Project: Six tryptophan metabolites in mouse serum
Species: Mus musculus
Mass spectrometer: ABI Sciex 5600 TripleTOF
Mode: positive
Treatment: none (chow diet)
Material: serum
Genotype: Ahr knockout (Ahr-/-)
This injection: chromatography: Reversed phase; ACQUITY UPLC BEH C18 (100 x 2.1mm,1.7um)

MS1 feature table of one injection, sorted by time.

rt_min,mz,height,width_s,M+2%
9.97,373.2731,2.3e3,10,-
10.06,972.3645,1.8e3,8,-
10.06,972.1430,1.7e3,13,-
10.10,377.2687,3.5e4,8,-
10.10,359.2581,2.2e4,8,-
10.10,417.2608,1.4e4,8,-
10.10,341.2473,7.2e3,8,-
10.10,930.3688,6.3e3,10,-
10.10,930.1671,5.7e3,8,-
10.10,930.4705,5.7e3,10,-
10.10,930.0658,4.6e3,8,-
10.10,845.8835,3.5e3,8,-
10.10,845.7890,3.3e3,8,-
10.10,930.6691,2.7e3,8,-
10.10,211.1324,2.4e3,10,-
10.10,233.1144,2.3e3,10,-
10.10,845.5176,1.5e3,8,-
10.10,846.1539,1.4e3,8,-
10.19,373.2732,6.2e3,8,-
10.19,355.2630,4.3e3,8,-
10.19,327.1771,3.0e3,10,-
10.28,266.1726,3.8e3,8,-
10.28,226.1803,3.1e3,8,-
10.28,295.1513,2.3e3,18,-
10.36,972.8076,1.7e3,13,-
10.36,988.4791,1.6e3,13,-
10.36,988.3689,1.6e3,8,-
10.40,970.3624,1.5e4,10,-
10.40,970.4744,1.2e4,10,-
10.40,355.2625,1.2e4,13,-
10.40,970.2509,1.2e4,10,-
10.40,373.2729,9.7e3,10,-
10.40,970.6974,9.4e3,10,-
10.40,970.5859,7.7e3,10,-
10.40,970.8076,7.2e3,10,-
10.40,970.9187,5.6e3,10,-
10.40,971.0283,3.7e3,8,-
10.40,431.2758,3.0e3,16,-
10.40,391.2817,2.2e3,10,-
10.40,873.5278,2.1e3,10,-
10.40,873.6277,1.9e3,10,-
10.40,971.1449,1.7e3,18,-
10.40,970.1440,1.7e3,16,-
10.40,873.3266,1.5e3,13,-
10.40,972.6934,1.5e3,16,-
10.40,873.7295,1.5e3,18,-
10.40,970.0300,1.5e3,16,-
10.45,407.2793,7.9e4,8,-
10.45,447.2712,3.9e4,10,-
10.45,389.2684,2.1e4,10,-
10.45,371.2579,9.2e3,13,-
10.45,353.2466,3.4e3,13,-
10.49,383.1678,4.9e3,10,-
10.53,968.4745,1.0e4,8,-
10.53,968.3641,8.3e3,8,-
10.53,968.8102,8.3e3,8,-
10.53,968.2495,5.2e3,13,-
10.53,427.1933,3.4e3,10,-
10.53,871.8277,2.8e3,8,-
10.53,971.2518,2.5e3,16,-
10.53,971.3651,1.6e3,16,-
10.53,974.4664,1.4e3,10,-
10.66,297.1672,3.4e5,10,2
10.66,275.1858,1.7e5,8,-
10.66,257.1749,1.5e5,8,2
10.66,276.1889,7.2e4,13,-
10.66,320.2436,6.8e3,10,-
10.66,328.0974,5.3e3,10,-
10.66,313.1411,2.7e3,18,-
10.66,369.1235,2.2e3,10,-
10.66,331.1056,1.8e3,13,-
10.71,489.3216,2.6e3,8,-
10.75,464.2795,2.1e3,26,-
10.79,341.1926,1.9e3,21,-
10.84,389.2680,4.0e3,18,-
10.84,447.2717,2.2e3,8,-
10.84,981.9146,1.8e3,8,-
10.84,343.2635,1.7e3,8,-
10.88,441.2083,3.7e3,10,-
10.88,213.1479,1.7e3,8,-
10.88,407.2787,1.6e3,21,-
10.92,498.2875,1.4e4,21,-
10.92,516.2978,1.2e4,16,9
10.92,569.2094,2.2e3,16,-
10.92,533.3257,1.5e3,18,-
10.97,462.2666,1.6e4,16,-
10.97,480.2772,1.1e4,16,10
10.97,538.2795,9.1e3,16,10
11.01,373.2736,2.0e5,10,3
11.01,355.2629,1.3e5,10,-
11.01,431.2767,5.5e4,10,3
11.01,391.2839,1.8e4,10,-
11.01,397.1831,1.2e4,8,-
11.01,560.2619,7.0e3,13,10
11.01,337.2527,6.6e3,10,-
11.01,977.4958,1.9e3,13,-
11.01,244.6382,1.9e3,18,-
11.01,343.2626,1.8e3,13,-
11.01,449.2812,1.5e3,16,-
11.01,549.2374,1.4e3,10,-
11.05,275.1245,1.5e3,16,-
11.10,467.1503,2.9e3,8,-
11.14,430.2939,1.7e3,10,-
11.14,283.1518,1.7e3,10,-
11.18,817.5806,5.8e4,10,-
11.18,355.2633,4.6e4,8,-
11.22,373.2732,2.0e5,8,4
11.22,391.2840,1.7e4,8,-
11.22,239.1250,8.3e3,10,-
11.22,503.2317,2.6e3,10,-
11.27,387.2523,2.6e3,18,-
11.40,835.5312,1.6e5,8,-
11.40,813.5484,1.6e5,8,-
11.40,814.5522,1.4e5,8,-
11.40,389.2678,1.2e5,10,-
11.40,353.2469,1.0e5,13,-
11.40,371.2580,6.2e4,10,-
11.40,830.5772,2.0e4,8,-
11.40,424.3049,1.3e4,8,-
11.40,335.2373,1.1e4,10,-
11.40,542.2429,2.7e3,8,-
11.44,391.2840,4.1e5,8,3
11.44,373.2738,2.4e5,8,3
11.44,431.2767,1.2e5,8,4
11.44,355.2628,6.9e4,10,-
11.44,337.2527,5.2e3,10,-
11.44,343.2633,4.8e3,10,-
11.44,869.4767,2.7e3,10,-
11.44,828.5610,2.2e3,23,-
11.48,407.2786,4.7e4,8,7
11.48,429.2607,4.5e4,13,-
11.48,455.3148,5.3e3,8,-
11.48,473.3256,5.3e3,21,-
11.48,441.2081,3.6e3,10,-
11.48,549.2368,2.5e3,16,-
11.48,437.3033,2.3e3,16,-
11.57,277.1410,8.0e3,10,-
11.61,250.1776,5.9e3,10,-
11.61,228.1952,4.1e3,13,-
11.66,355.2088,1.5e3,23,-
11.70,311.1825,5.6e4,8,1
11.70,271.1899,1.6e4,8,-
11.70,408.2825,1.4e4,8,-
11.70,289.2006,1.3e4,16,-
11.70,411.1982,5.7e3,10,-
11.74,407.2787,2.5e4,8,-
11.74,429.2607,1.4e4,8,-
11.74,389.2679,1.2e4,10,-
11.74,229.1433,2.4e3,10,-
11.79,255.1593,1.4e3,10,-
11.92,457.3305,1.3e4,8,-
11.92,311.1830,5.6e3,13,-
11.92,439.3195,4.1e3,8,-
11.92,475.3414,2.6e3,8,-
11.92,271.1904,2.1e3,13,-
11.96,373.2737,1.6e4,10,4
11.96,389.2182,1.1e4,13,-
11.96,483.2558,5.3e3,8,-
11.96,443.2639,2.2e3,13,-
11.96,461.2754,2.0e3,18,-
11.96,261.1465,1.7e3,10,-
12.00,411.1994,3.1e4,8,-
12.00,257.1750,2.5e3,8,-
12.00,342.2643,1.5e3,10,-
12.04,389.2686,8.3e4,8,-
12.04,407.2793,5.1e4,8,-
12.04,429.2614,2.0e4,8,-
12.04,353.2468,7.2e3,8,-
12.04,547.2206,2.1e3,10,-
12.09,512.3342,4.6e3,10,-
12.09,534.3164,3.8e3,13,-
12.13,439.3209,2.0e3,8,-
12.17,371.2580,1.2e4,16,-
12.17,424.3059,1.9e3,16,-
12.17,386.2895,1.4e3,13,-
12.22,309.1303,4.7e3,10,-
12.22,473.3262,3.9e3,8,-
12.22,455.2236,3.1e3,10,-
12.22,353.1575,1.6e3,23,-
12.26,633.2542,5.2e3,10,-
12.26,397.2188,1.7e3,8,-
12.30,373.2738,3.3e5,10,-
12.30,374.2776,1.8e5,10,-
12.30,425.2147,9.7e4,10,-
12.30,431.2768,5.7e4,10,5
12.30,403.2325,3.2e4,16,-
12.30,253.1434,3.3e3,13,-
12.30,506.2405,2.7e3,16,-
12.30,257.1742,2.3e3,16,-
12.30,397.1832,2.1e3,16,-
12.30,503.2299,2.1e3,16,-
12.30,393.2915,1.8e3,10,-
12.30,365.1933,1.5e3,13,-
12.35,817.5813,9.5e5,8,-
12.35,839.5638,3.7e5,8,-
12.35,355.2633,2.1e5,8,-
12.35,391.2842,4.3e4,10,-
12.35,426.3217,2.6e4,8,10
12.35,801.5764,7.6e3,10,-
12.35,871.4992,6.9e3,10,-
12.35,454.3534,6.4e3,8,-
12.35,855.5302,6.2e3,8,-
12.35,441.2079,3.2e3,13,-
12.35,378.8816,2.4e3,8,-
12.35,385.2195,1.8e3,21,-
12.35,488.2290,1.6e3,10,-
12.35,447.2496,1.5e3,8,-
12.43,325.1985,9.1e4,8,-
12.43,368.2790,3.5e3,8,-
12.43,237.1492,1.7e3,13,-
12.48,464.2824,3.0e3,16,-
12.48,536.3321,2.1e3,16,-
12.48,409.1606,1.7e3,8,-
12.52,469.2401,8.0e3,10,-
12.52,457.3297,2.7e3,10,-
12.56,391.2837,1.1e4,10,-
12.56,281.1717,1.4e3,16,-
12.61,439.2292,1.0e5,8,-
12.61,417.2477,3.2e4,8,-
12.61,399.2375,1.7e4,8,-
12.61,339.1778,4.2e3,8,-
12.61,229.1436,3.3e3,16,-
12.61,389.2683,3.2e3,13,-
12.61,397.2181,1.6e3,13,-
12.65,343.2632,2.9e4,8,-
12.65,371.2577,2.2e3,16,-
12.65,463.3060,1.7e3,21,-
12.69,455.3149,9.8e3,8,-
12.69,411.2351,5.5e3,10,-
12.69,367.2094,4.7e3,16,-
12.69,437.3045,2.2e3,13,-
12.69,441.3364,2.0e3,10,-
12.69,483.2566,1.9e3,10,-
12.69,251.1268,1.4e3,13,-
12.74,370.2950,1.8e4,10,-
12.74,357.2787,1.7e4,10,-
12.74,311.1830,1.1e4,10,-
12.74,584.3335,1.0e4,8,-
12.74,606.3158,3.4e3,10,-
12.78,560.3351,1.1e4,10,-
12.78,582.3171,4.6e3,16,-
12.78,487.3040,2.4e3,13,-
12.82,447.3098,1.8e3,10,-
12.82,241.1408,1.5e3,10,-
12.87,378.2401,1.0e4,13,-
12.87,540.3649,1.5e3,10,-
12.91,391.2839,1.8e4,10,-
12.91,339.2139,1.3e4,10,-
12.91,299.2216,5.5e3,8,-
12.91,448.2900,5.2e3,10,-
12.91,396.3105,3.9e3,8,-
12.91,356.2656,1.7e3,23,-
12.95,562.3479,1.9e3,13,-
13.04,369.3515,1.1e4,85,-
13.04,373.2742,1.0e4,10,-
13.04,425.2513,3.0e3,13,-
13.04,249.1843,2.0e3,8,-
13.04,307.1879,1.5e3,10,-
13.04,465.2446,1.4e3,8,-
13.08,415.2110,1.1e5,10,4
13.08,437.1929,9.0e4,8,5
13.08,460.2686,3.8e4,10,-
13.08,423.3269,2.8e3,8,-
13.08,337.2355,2.5e3,8,-
13.12,441.3358,1.4e4,8,-
13.12,459.3464,8.1e3,13,-
13.12,195.1012,2.4e3,16,-
13.12,588.3660,1.5e3,26,-
13.17,490.3371,1.3e4,10,-
13.17,463.3095,9.9e3,13,-
13.17,934.5182,6.2e3,16,-
13.17,399.3302,4.2e3,10,-
13.21,471.3131,2.2e3,10,-
13.25,492.3084,2.8e3,16,-
13.30,257.1752,2.7e4,13,-
13.30,441.3348,9.3e3,13,-
13.30,353.2292,6.3e3,16,-
13.30,313.2375,2.9e3,8,-
13.30,423.3248,2.6e3,16,-
13.30,337.1044,1.8e3,8,-
13.34,373.2739,4.6e3,10,-
13.34,800.6125,1.5e3,80,-
13.38,807.5711,2.8e5,39,-
13.38,357.2788,8.5e4,16,4
13.38,828.5492,4.0e4,39,16
13.38,381.2593,1.3e4,8,-
13.38,785.5878,9.3e3,8,-
13.38,804.5503,5.5e3,83,-
13.38,490.2457,4.1e3,16,-
13.38,413.2664,1.8e3,16,-
13.38,492.2409,1.4e3,13,-
13.43,400.3420,9.9e4,8,-
13.43,387.2897,7.2e3,13,-
13.43,729.5875,1.8e3,44,-
13.47,542.3235,2.4e5,8,-
13.47,543.3269,2.1e5,8,-
13.47,468.3077,5.6e4,8,-
13.47,564.3050,2.4e4,8,-
13.47,500.2759,1.9e4,10,-
13.47,525.2992,2.1e3,10,-
13.47,817.5667,1.4e3,26,-
13.51,566.3202,7.0e3,10,-
13.51,478.3285,3.0e3,36,-
13.51,431.7478,2.9e3,36,-
13.51,432.7475,2.1e3,73,-
13.51,427.3193,2.0e3,13,-
13.56,518.3231,6.7e4,10,-
13.56,782.5673,3.1e4,39,15
13.56,809.5774,7.9e3,44,-
13.56,540.3056,7.3e3,10,-
13.56,506.3224,2.6e3,13,-
13.56,422.7619,1.7e3,62,-
13.56,480.3048,1.5e3,26,-
13.56,497.3426,1.5e3,16,-
13.56,758.5598,1.4e3,23,-
13.60,806.5681,3.5e5,36,-
13.60,512.3340,3.4e4,8,-
13.60,730.5354,3.0e3,54,-
13.60,818.5686,1.6e3,18,-
13.60,834.5294,1.6e3,21,-
13.64,494.3239,3.6e5,8,-
13.64,516.3053,3.5e4,8,-
13.64,452.2768,6.4e3,13,-
13.64,810.5928,5.3e3,36,-
13.64,522.3524,1.9e3,18,-
13.64,423.2640,1.8e3,39,-
13.64,894.6009,1.5e3,16,-
13.69,808.5745,4.5e4,39,-
13.69,794.5699,2.5e3,34,-
13.69,814.8015,2.5e3,28,-
13.69,815.6323,2.4e3,23,-
13.69,781.5539,2.1e3,34,-
13.69,768.5508,1.8e3,28,-
13.69,825.5429,1.4e3,26,-
13.69,580.3596,1.4e3,23,-
13.73,429.3716,1.8e3,65,-
13.73,804.0079,1.7e3,28,-
13.73,815.6867,1.7e3,16,-
13.73,407.3464,1.5e3,39,-
13.81,568.3383,1.5e6,10,6
13.81,526.2919,9.1e4,10,7
13.81,590.3208,8.9e4,16,-
13.81,576.2697,5.2e3,16,-
13.81,640.4108,4.6e3,21,-
13.81,429.3771,4.1e3,26,-
13.81,313.1359,3.6e3,10,-
13.81,715.4119,3.4e3,18,-
13.81,890.7605,2.3e3,83,-
13.86,544.3397,6.3e5,8,6
13.86,502.2917,5.9e4,10,10
13.86,566.3200,4.7e4,10,-
13.86,300.6335,5.5e3,18,-
13.86,704.4129,2.5e3,28,-
13.90,520.3392,2.2e6,8,6
13.90,478.2925,3.4e4,13,-
13.90,526.9579,6.3e3,16,-
13.90,560.2996,3.3e3,16,-
13.90,561.2960,2.2e3,13,-
13.90,733.5606,1.9e3,31,-
13.94,542.3212,8.3e4,8,-
13.94,549.3015,9.7e3,18,-
13.94,288.6341,8.1e3,18,-
13.94,289.6334,5.0e3,10,-
13.94,691.4112,3.2e3,18,-
13.94,279.6485,2.5e3,16,-
13.94,701.5564,2.0e3,21,-
13.99,790.5627,4.1e3,28,-
13.99,431.7482,3.3e3,16,-
13.99,729.5890,2.3e3,26,-
13.99,385.1672,1.9e3,16,-
13.99,879.5625,1.5e3,21,-
13.99,581.3642,1.4e3,16,-
14.03,570.3547,6.8e4,8,-
14.03,789.6179,2.0e4,26,-
14.03,810.5936,6.8e3,28,-
14.03,528.3092,4.2e3,10,-
14.03,636.3855,2.1e3,13,-
14.03,765.5290,1.8e3,18,-
14.03,606.3753,1.8e3,13,-
14.03,445.3658,1.7e3,44,-
14.03,607.3807,1.5e3,8,-
14.07,508.3384,2.6e4,10,-
14.07,327.2319,1.8e4,8,-
14.07,367.2229,6.2e3,13,-
14.07,530.3198,3.8e3,10,-
14.07,786.5922,1.7e3,36,-
14.12,496.3381,7.6e5,10,-
14.12,518.3207,6.7e4,10,-
14.16,706.5350,2.8e3,13,-
14.16,792.5581,2.6e3,18,-
14.16,679.9187,2.2e3,18,-
14.16,834.5234,1.9e3,26,-
14.16,878.5709,1.4e3,13,-
14.16,794.5690,1.4e3,28,-
14.20,807.5713,2.3e5,21,-
14.20,303.2318,8.2e4,8,-
14.20,828.5489,3.1e4,21,-
14.20,784.5757,3.8e3,34,-
14.20,757.5546,2.5e3,44,-
14.20,812.6130,2.3e3,31,-
